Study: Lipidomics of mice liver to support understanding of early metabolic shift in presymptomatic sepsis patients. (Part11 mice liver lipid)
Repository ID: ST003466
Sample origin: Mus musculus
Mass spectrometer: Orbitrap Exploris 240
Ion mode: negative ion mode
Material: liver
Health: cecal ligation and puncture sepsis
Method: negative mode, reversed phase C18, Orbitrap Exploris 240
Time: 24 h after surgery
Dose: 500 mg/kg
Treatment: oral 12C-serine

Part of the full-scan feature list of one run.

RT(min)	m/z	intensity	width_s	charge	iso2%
0.54	377.085	4.6e5	2	-	-
0.56	341.109	1.1e6	3	1	-
0.56	387.114	7.4e5	3	1	-
0.57	248.960	3.4e5	4	-	-
0.58	298.943	8.8e6	3	1	4
0.58	394.892	2.8e5	5	-	-
0.59	226.966	3.1e5	6	1	-
0.63	228.960	2.8e5	5	-	-
0.64	311.002	8.3e5	3	1	10
0.64	223.028	4.1e5	3	-	-
0.65	281.010	1.8e6	4	1	6
0.65	357.008	1.2e6	3	1	9
0.71	300.963	6.9e5	3	-	-
0.71	385.021	6.5e5	4	1	14
0.71	302.961	4.9e5	3	-	-
0.71	323.970	2.8e5	3	-	-
0.74	434.872	3.6e5	111	-	-
0.74	400.944	3.5e5	3	-	-
0.74	297.107	3.0e5	3	-	-
0.75	355.028	4.7e7	5	1	10
0.75	223.028	8.8e6	3	-	-
0.75	532.038	8.4e6	3	1	24
0.75	373.953	7.3e6	4	1	40
0.75	383.982	5.5e6	3	1	8
0.75	239.060	3.5e6	3	-	-
0.75	503.084	2.3e6	3	1	28
0.75	363.924	2.2e6	4	1	65
0.75	202.079	1.9e6	5	1	-
0.75	321.982	1.8e6	4	1	14
0.75	405.011	1.4e6	5	1	12
0.75	224.027	1.1e6	3	1	-
0.75	225.025	9.1e5	3	-	-
0.75	399.035	8.9e5	5	1	-
0.75	327.034	7.6e5	5	1	67
0.75	396.959	6.3e5	3	1	-
0.75	288.936	6.3e5	27	1	14
0.75	423.935	6.3e5	3	1	33
0.75	371.958	5.5e5	4	-	-
0.75	240.059	5.3e5	3	-	-
0.75	530.042	5.1e5	3	-	-
0.75	203.087	4.8e5	5	-	-
0.75	371.041	4.7e5	5	1	-
0.75	423.016	4.7e5	5	-	-
0.75	433.964	4.4e5	4	-	-
0.75	241.057	4.2e5	3	-	-
0.75	381.987	3.4e5	3	-	-
0.75	338.984	3.3e5	3	-	-
0.75	367.918	3.2e5	4	-	-
0.75	328.956	3.0e5	4	-	-
0.82	401.034	1.6e6	3	1	10
0.85	317.101	6.5e5	3	1	-
0.88	429.047	7.0e6	3	1	15
0.88	447.972	1.1e6	3	1	44
0.88	437.943	4.4e5	3	1	75
0.88	458.001	4.1e5	3	1	20
0.88	388.155	3.8e5	3	1	-
0.91	415.032	3.5e6	3	1	15
0.91	209.013	5.5e5	3	-	-
0.91	433.956	4.0e5	3	1	46
0.96	429.047	3.7e6	3	1	16
0.96	447.972	5.5e5	4	1	-
0.96	437.943	2.9e5	3	-	-
0.99	612.330	5.5e6	3	1	7
0.99	680.318	3.4e5	3	1	-
0.99	742.288	3.4e5	3	1	-
1.02	489.050	4.2e5	3	1	24
1.03	524.278	4.9e6	4	1	5
1.03	588.330	3.0e6	3	1	7
1.03	654.236	3.5e5	4	1	-
1.03	592.265	3.0e5	4	1	-
1.06	256.955	1.5e6	81	-	-
1.07	564.330	8.4e6	3	1	6
1.07	503.066	2.2e6	3	1	21
1.07	489.014	1.2e6	3	1	24
1.07	694.288	5.6e5	3	1	11
1.07	632.318	4.9e5	3	1	-
1.07	299.002	4.9e5	43	-	-
1.07	521.991	4.1e5	3	1	47
1.07	532.019	3.1e5	3	-	-
1.07	762.275	2.8e5	3	1	-
1.08	500.278	3.5e6	3	1	5
1.08	210.950	1.7e6	80	-	-
1.08	346.018	3.2e5	12	1	-
1.11	476.278	1.7e6	3	1	5
1.17	590.346	4.0e5	3	1	-
1.25	489.051	9.6e5	3	1	19
1.32	566.346	1.1e6	3	1	5
1.33	503.066	1.2e6	5	1	23
1.33	202.079	8.7e5	5	1	-
1.33	417.135	7.8e5	3	1	7
1.33	341.049	4.4e5	81	-	-
1.34	540.330	7.8e6	4	1	5
1.34	608.318	5.2e5	4	1	-
1.34	670.288	5.2e5	4	1	-
1.34	738.275	2.9e5	4	1	-
1.40	452.278	4.1e6	3	1	4
1.40	573.390	1.2e6	4	1	6
1.40	582.236	3.2e5	4	1	-
1.41	577.085	2.5e6	3	1	27
1.41	596.010	2.8e5	3	1	67
1.48	478.294	2.0e6	4	1	5
1.79	473.074	7.7e5	3	1	16
1.88	219.845	3.5e5	81	-	-
1.90	568.362	2.7e6	5	1	6
1.99	659.999	3.5e5	3	1	90
1.99	670.028	2.9e5	4	1	68
2.00	480.309	4.9e6	4	1	4
2.00	651.104	2.9e6	4	1	35
2.00	548.297	3.8e5	5	1	-
2.00	610.267	3.5e5	5	1	-
2.02	327.233	5.9e5	4	1	-
2.04	454.135	4.8e5	3	1	68
2.04	445.239	2.8e5	3	-	-
2.15	502.859	3.0e5	104	-	-
2.15	570.846	2.8e5	13	-	-
2.16	445.238	5.1e6	4	1	4
2.16	667.533	4.4e6	3	1	10
2.16	304.914	1.6e6	147	1	3
2.16	666.536	1.1e6	3	-	-
2.16	417.244	9.8e5	4	1	6
2.16	325.184	4.4e5	5	1	-
2.16	464.163	4.2e5	6	1	36
2.16	421.226	4.1e5	4	1	-
2.16	311.169	4.1e5	5	1	-
2.16	372.901	3.4e5	129	-	-
2.16	429.195	3.3e5	3	1	-
2.16	513.226	3.1e5	5	1	-
2.17	495.221	6.6e5	6	1	5
2.19	454.134	1.8e6	7	1	59
2.19	490.111	6.2e5	5	1	85
2.20	303.233	5.4e5	3	1	-
2.34	577.085	8.1e5	4	1	28
2.36	461.116	8.3e5	4	1	27
2.36	507.121	4.1e5	4	1	30
2.37	379.158	4.2e5	3	-	-
2.37	408.161	3.5e5	3	1	-
2.37	491.190	2.9e5	3	1	-
2.38	440.074	5.5e5	3	1	79
2.71	341.049	3.4e5	48	-	-
2.80	219.845	3.9e5	48	-	-
2.91	725.122	1.9e6	5	1	43
2.92	734.018	3.7e5	5	1	98
2.98	492.195	2.9e5	4	1	28
3.00	482.166	7.9e5	4	1	64
3.00	473.270	5.0e5	4	1	-
3.01	355.158	4.1e5	5	1	-
3.02	384.161	3.9e5	5	1	-
3.02	467.190	3.3e5	5	1	-
3.03	416.074	3.4e5	5	1	91
3.09	299.002	3.4e5	6	1	-
3.11	482.166	1.5e6	7	1	61
3.11	520.139	6.8e5	3	1	-
3.14	723.595	4.9e6	3	1	9
3.14	473.270	3.8e6	5	1	4
3.14	722.598	1.1e6	3	-	-
3.14	202.079	8.1e5	5	1	-
3.14	421.226	7.0e5	4	1	-
3.14	325.184	7.0e5	5	1	-
3.14	311.169	6.5e5	4	1	8
3.14	393.277	5.7e5	3	1	27
3.14	242.943	5.5e5	218	1	-
3.14	523.252	4.5e5	6	1	-
3.14	541.257	4.3e5	5	1	-
3.14	440.889	3.8e5	191	-	-
3.14	808.573	3.8e5	3	1	16
3.14	502.223	3.5e5	4	1	-
3.14	339.200	3.5e5	5	1	-
3.14	277.184	2.8e5	4	1	-
3.14	297.153	2.8e5	5	1	-
3.15	445.275	7.4e5	5	1	-
3.15	457.226	5.5e5	4	1	7
3.15	492.195	3.9e5	6	1	35
3.18	518.142	6.6e5	5	1	108
3.25	651.103	4.3e5	3	1	38
3.73	865.502	5.7e5	4	1	21
3.74	799.141	2.6e6	4	1	52
3.74	808.037	4.9e5	4	1	104
3.74	818.066	3.2e5	4	1	78
3.79	559.216	5.4e5	5	1	14
4.00	383.189	2.9e5	4	1	9
4.01	444.106	3.7e5	5	1	98
4.05	817.502	1.2e6	5	1	17
4.10	604.462	5.6e5	5	1	8
4.34	574.451	4.5e5	5	1	-
4.42	769.502	9.6e5	5	1	14
4.48	618.477	5.5e5	5	1	9
4.49	564.344	5.0e5	5	1	9
4.49	249.978	3.5e5	3	1	-
4.66	881.518	3.1e5	5	1	16
4.75	873.159	1.5e6	5	1	58
4.75	884.053	4.5e5	5	1	49
4.75	882.055	3.6e5	5	1	-
4.75	205.840	3.4e5	55	-	-
4.75	207.837	3.1e5	36	-	-
4.75	239.060	3.0e5	5	-	-
4.83	857.518	4.6e5	5	1	16
4.84	819.517	4.6e5	6	1	16
4.97	798.528	3.6e5	8	1	15
5.04	784.492	5.4e5	6	1	14
5.05	848.544	5.1e5	7	1	-
5.10	588.467	5.2e5	5	1	10
5.17	881.518	4.4e5	6	1	27
5.18	769.502	5.3e5	6	1	-
5.25	824.544	4.8e6	6	1	13
5.25	892.532	5.5e5	6	1	15
5.25	954.502	3.0e5	6	1	17
5.28	632.492	3.5e5	6	1	11
5.30	743.139	4.0e5	5	1	55
5.32	771.518	8.8e5	6	1	14
5.33	806.497	2.9e6	6	1	14
5.34	848.544	2.2e6	6	1	15
5.35	898.560	6.3e5	6	1	17
5.35	828.479	3.4e5	7	1	16
5.39	760.492	7.5e5	7	1	11
5.47	832.513	3.7e5	7	1	-
5.51	857.518	1.3e7	6	1	14
5.51	925.505	1.1e6	7	1	16
5.51	987.476	6.7e5	7	1	18
5.51	1055.462	4.5e5	6	1	26
5.51	993.492	3.8e5	6	1	-
5.53	249.978	5.0e5	3	-	-
5.53	235.926	3.5e5	3	-	-
5.53	200.859	3.2e5	6	-	-
5.53	239.949	3.0e5	3	-	-
5.61	736.492	3.2e6	7	1	11
5.61	804.479	3.6e5	11	1	-
5.65	942.547	5.5e5	8	1	16
5.65	1004.520	3.1e5	7	1	26
5.66	874.560	5.3e6	7	1	18
5.68	883.533	8.3e6	6	1	16
5.68	202.079	9.5e5	18	-	-
5.68	951.521	6.2e5	7	1	21
5.68	1013.491	3.9e5	7	1	20
5.69	782.497	2.1e6	6	1	13
5.70	833.518	4.2e6	6	1	14
5.70	760.492	3.6e6	6	1	12
5.72	824.544	1.9e6	7	1	15
5.72	901.505	3.8e5	6	-	-
5.72	828.479	3.3e5	6	1	20
5.75	774.528	1.0e6	7	1	11
5.77	848.544	4.2e5	7	1	-
5.85	808.513	3.1e5	11	1	-
5.88	927.522	3.0e5	7	1	18
5.89	859.534	2.8e6	7	1	15
5.91	341.049	5.4e5	98	-	-
5.91	836.545	3.1e5	6	1	22
5.95	800.544	1.3e7	7	1	13
5.95	998.489	4.9e5	7	1	-
5.95	936.518	4.3e5	7	1	19
5.95	852.507	2.9e5	6	1	-
5.96	868.531	1.5e6	7	1	13
5.96	930.502	7.1e5	7	1	24
5.96	790.515	4.9e5	7	1	43
6.03	299.002	7.9e5	20	-	-
6.05	786.507	4.5e6	7	1	14
6.05	854.495	4.6e5	7	1	12
6.05	916.465	3.3e5	7	1	13
6.06	850.560	5.8e6	8	1	16
6.06	824.544	2.4e6	8	1	16
6.06	918.547	6.1e5	8	1	21
6.06	980.518	3.2e5	8	1	-
6.09	729.177	3.4e5	6	1	44
6.12	239.060	3.8e5	7	-	-
6.13	736.492	3.0e6	7	1	12
6.13	877.215	5.8e5	6	1	70
6.13	804.479	3.1e5	7	1	15
6.13	967.104	2.8e5	5	-	-
6.14	947.178	1.6e6	6	1	70
6.14	859.534	6.5e5	7	1	16
6.14	958.072	3.3e5	5	1	56
6.14	968.101	3.0e5	5	1	46
6.15	745.502	5.3e5	6	1	14
6.18	760.492	5.8e5	7	1	-
6.21	205.840	3.0e5	11	-	-
6.30	729.177	1.3e6	5	1	50
6.30	956.517	1.1e6	8	1	17
6.30	202.079	7.8e5	9	-	-
6.30	593.122	6.1e5	5	1	44
6.30	884.517	3.4e5	7	-	-
6.30	252.997	3.2e5	16	-	-
6.32	826.560	2.1e7	7	1	15
6.32	894.547	2.0e6	8	1	17
6.32	871.533	1.1e6	7	1	16
6.32	816.531	6.3e5	8	1	44
6.32	878.522	3.3e5	7	1	21
6.32	748.491	3.1e5	7	1	-
6.32	1092.493	2.9e5	9	1	20
6.33	1024.505	6.3e5	7	1	19
6.33	962.534	5.8e5	8	1	19
6.35	210.950	1.8e6	31	-	-
6.35	256.955	1.7e6	31	-	-
6.35	493.242	1.2e6	22	-	-
6.35	346.018	5.2e5	22	1	-
6.35	885.552	3.0e5	6	1	13
6.37	249.978	3.9e5	3	-	-
6.38	842.450	2.9e5	7	1	-
6.39	712.492	4.9e6	7	1	11
6.39	780.479	4.9e5	7	1	12
6.41	221.842	3.6e5	153	-	-
6.48	249.978	5.4e5	3	-	-
6.48	235.926	4.5e5	3	-	-
6.48	215.869	4.4e5	3	-	-
6.48	207.837	3.8e5	11	-	-
6.48	205.840	3.8e5	12	-	-
6.49	830.495	5.7e5	7	1	16
6.49	892.465	2.8e5	7	1	21
6.50	762.507	5.0e6	7	1	14
6.50	736.492	1.6e6	7	1	11
6.51	219.845	6.2e5	16	-	-
6.52	799.137	6.2e5	5	1	52
6.52	719.149	4.5e5	6	1	73
6.54	797.165	4.1e5	6	1	-
6.55	740.546	6.6e5	7	1	12
6.56	593.122	3.2e6	7	1	41
6.56	800.544	2.6e6	7	1	12
6.56	683.172	4.7e5	7	1	53
6.57	868.531	3.7e5	9	1	-
6.60	788.547	5.6e5	10	1	-
6.60	569.195	3.7e5	7	1	69
6.61	546.189	2.0e6	6	1	94
6.61	556.217	8.7e5	7	1	57
6.61	550.183	5.9e5	7	1	13
6.61	207.976	3.2e5	54	-	-
6.63	547.322	1.3e6	7	1	6
6.65	591.329	1.7e6	7	1	8
6.65	590.332	4.2e5	7	-	-
6.65	597.304	3.3e5	8	1	11
6.65	440.889	3.2e5	17	1	-
6.68	249.978	6.9e5	3	-	-
6.68	235.926	6.4e5	3	-	-
6.68	239.949	3.8e5	3	-	-
6.68	225.897	3.2e5	3	-	-
6.70	206.973	7.6e6	37	-	-
6.70	221.025	1.2e6	58	-	-
6.70	815.558	4.8e5	15	1	11
6.71	491.359	3.5e5	21	-	-
6.73	747.565	5.0e6	7	1	12
6.74	841.535	5.9e5	12	-	-
6.75	980.517	1.9e6	12	-	-
6.75	712.492	1.4e6	8	1	15
6.75	867.549	4.5e5	12	-	-
6.75	935.529	3.0e5	12	1	-
6.77	202.079	1.7e6	9	1	-
6.77	909.553	6.8e5	7	1	19
6.78	850.560	7.0e7	8	1	16
6.78	738.507	1.2e7	8	1	13
6.78	918.547	3.5e6	12	-	-
6.78	203.087	4.3e5	8	-	-
6.79	806.494	5.8e5	11	-	-
6.80	902.523	5.8e5	12	1	25
6.80	494.245	3.6e5	35	-	-
6.81	919.550	2.0e6	11	1	9
6.81	981.521	1.1e6	11	1	11
6.81	964.540	3.9e5	10	-	-
6.81	850.646	3.3e5	8	-	-
6.82	840.531	1.2e6	12	-	-
6.82	842.531	4.8e5	11	-	-
6.82	934.521	4.2e5	10	-	-
6.82	868.466	3.2e5	12	-	-
6.83	1048.505	7.2e5	14	1	-
6.83	814.560	6.1e5	12	-	-
6.83	908.519	3.4e5	14	-	-
6.83	1110.476	3.0e5	13	-	-
6.84	986.535	7.1e5	12	1	20
6.93	252.997	3.2e5	23	-	-
6.95	782.637	5.3e5	9	1	12
6.96	210.950	1.9e6	24	-	-
6.96	945.566	5.0e5	11	-	-
6.96	1006.533	4.9e5	11	-	-
6.97	1012.550	2.8e5	12	1	-
6.99	876.575	8.3e6	10	1	16
6.99	256.955	1.7e6	24	-	-
6.99	944.563	9.6e5	11	-	-
6.99	299.002	7.7e5	24	-	-
6.99	1007.537	3.1e5	9	1	-
7.00	834.528	6.1e6	8	1	16
7.00	856.510	6.1e5	8	1	16
7.00	918.481	4.0e5	8	1	20
7.00	1074.521	3.0e5	10	1	-
7.00	866.547	3.0e5	11	-	-
7.05	712.492	3.4e5	8	1	11
7.08	341.049	4.4e5	22	1	-
7.10	219.845	4.7e5	20	-	-
7.10	221.842	3.3e5	20	-	-
7.12	304.914	6.7e5	21	1	-
7.12	242.943	3.3e5	21	-	-
7.16	776.544	4.4e6	8	1	13
7.16	844.531	5.2e5	7	1	13
7.19	1083.495	4.5e5	5	1	24
7.19	1021.523	3.5e5	5	1	22
7.19	622.466	3.0e5	5	1	-
7.20	953.536	1.5e6	7	1	20
7.20	1015.507	8.4e5	7	1	25
7.20	1001.517	3.6e5	5	1	-
7.20	585.328	3.2e5	5	1	-
7.20	554.479	3.0e5	5	1	-
7.22	491.359	4.8e5	32	1	-
7.25	885.549	4.5e7	8	1	16
7.25	816.530	6.4e5	13	-	-
7.25	203.087	4.9e5	11	-	-
